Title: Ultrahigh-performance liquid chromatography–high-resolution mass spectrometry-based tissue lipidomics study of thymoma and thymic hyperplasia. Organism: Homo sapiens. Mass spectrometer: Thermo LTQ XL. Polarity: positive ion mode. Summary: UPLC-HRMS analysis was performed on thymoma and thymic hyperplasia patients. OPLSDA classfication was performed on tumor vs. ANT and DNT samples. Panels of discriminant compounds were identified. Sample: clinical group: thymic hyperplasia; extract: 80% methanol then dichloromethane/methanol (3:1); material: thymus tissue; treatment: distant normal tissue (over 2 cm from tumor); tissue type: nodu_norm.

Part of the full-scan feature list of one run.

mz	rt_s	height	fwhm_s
466.533	276	3.0e3	12
338.319	276	2.8e3	50
675.542	277	8.6e3	12
429.436	277	5.6e3	19
168.123	277	4.8e3	57
686.181	277	3.0e3	18
384.364	278	6.3e3	16
428.364	278	5.7e3	11
144.102	278	4.7e3	10
200.143	279	5.6e3	14
436.349	279	3.3e3	6
384.378	280	2.9e3	10
130.122	281	2.7e3	42
338.335	282	5.9e3	15
452.518	283	3.0e4	6
198.275	283	7.2e3	10
200.145	283	4.9e3	5
152.071	283	4.3e3	14
680.596	283	3.5e3	7
157.134	284	1.4e4	52
200.143	285	5.1e3	16
385.359	285	4.1e3	7
429.439	285	3.7e3	14
384.401	285	3.1e3	51
334.112	286	3.3e3	58
666.618	287	2.9e4	7
702.561	288	5.3e3	9
584.560	289	1.9e4	9
120.044	289	1.1e4	16
754.536	291	3.6e3	7
704.521	291	3.2e3	12
416.373	291	2.8e3	68
116.107	293	9.7e3	24
831.584	295	3.8e3	8
413.265	295	3.7e3	64
921.619	296	3.3e3	12
344.228	297	3.2e3	50
139.123	298	1.4e4	27
726.530	299	2.6e4	6
429.384	300	2.9e3	12
698.499	301	3.3e4	7
100.112	301	6.2e3	22
701.558	303	1.4e4	12
831.570	303	7.8e3	14
490.533	303	4.0e3	31
186.149	303	3.0e3	32
730.538	304	3.6e4	12
429.378	304	9.8e3	8
200.140	304	7.3e3	26
272.222	304	5.2e3	101
488.393	304	3.7e3	58
704.519	304	2.8e3	10
384.333	305	1.4e4	21
287.074	305	5.0e3	19
314.269	305	3.2e3	46
384.360	306	2.4e4	10
384.336	306	1.9e4	18
384.338	306	1.7e4	13
105.042	306	5.4e3	15
379.355	306	4.6e3	7
224.957	306	4.5e3	8
578.477	306	3.2e3	6
487.038	306	3.1e3	29
422.303	307	4.2e4	27
412.378	307	2.1e4	10
355.368	307	1.3e4	9
767.685	307	1.1e4	9
198.270	307	1.0e4	13
259.966	307	9.5e3	8
384.935	307	7.7e3	13
384.324	307	7.2e3	10
283.019	307	7.1e3	17
384.372	307	5.7e3	49
409.017	307	5.7e3	12
429.436	307	5.6e3	25
789.667	307	5.6e3	5
221.060	307	5.4e3	16
340.357	307	4.8e3	6
117.102	307	4.7e3	16
224.956	307	3.6e3	14
346.906	307	3.6e3	55
408.419	307	3.4e3	8
213.005	307	3.3e3	40
429.366	307	3.3e3	16
384.306	307	3.2e3	13
172.076	307	3.2e3	8
339.338	307	3.0e3	26
414.430	307	3.0e3	6
366.373	307	2.9e3	9
229.200	307	2.9e3	31
464.372	307	2.7e3	64
830.568	308	1.3e4	13
336.326	308	1.0e4	20
231.971	308	6.8e3	15
360.324	308	6.7e3	11
274.018	308	5.7e3	10
141.113	308	5.5e3	9
721.680	308	5.3e3	10
383.336	308	4.6e3	14
384.378	308	3.4e3	23
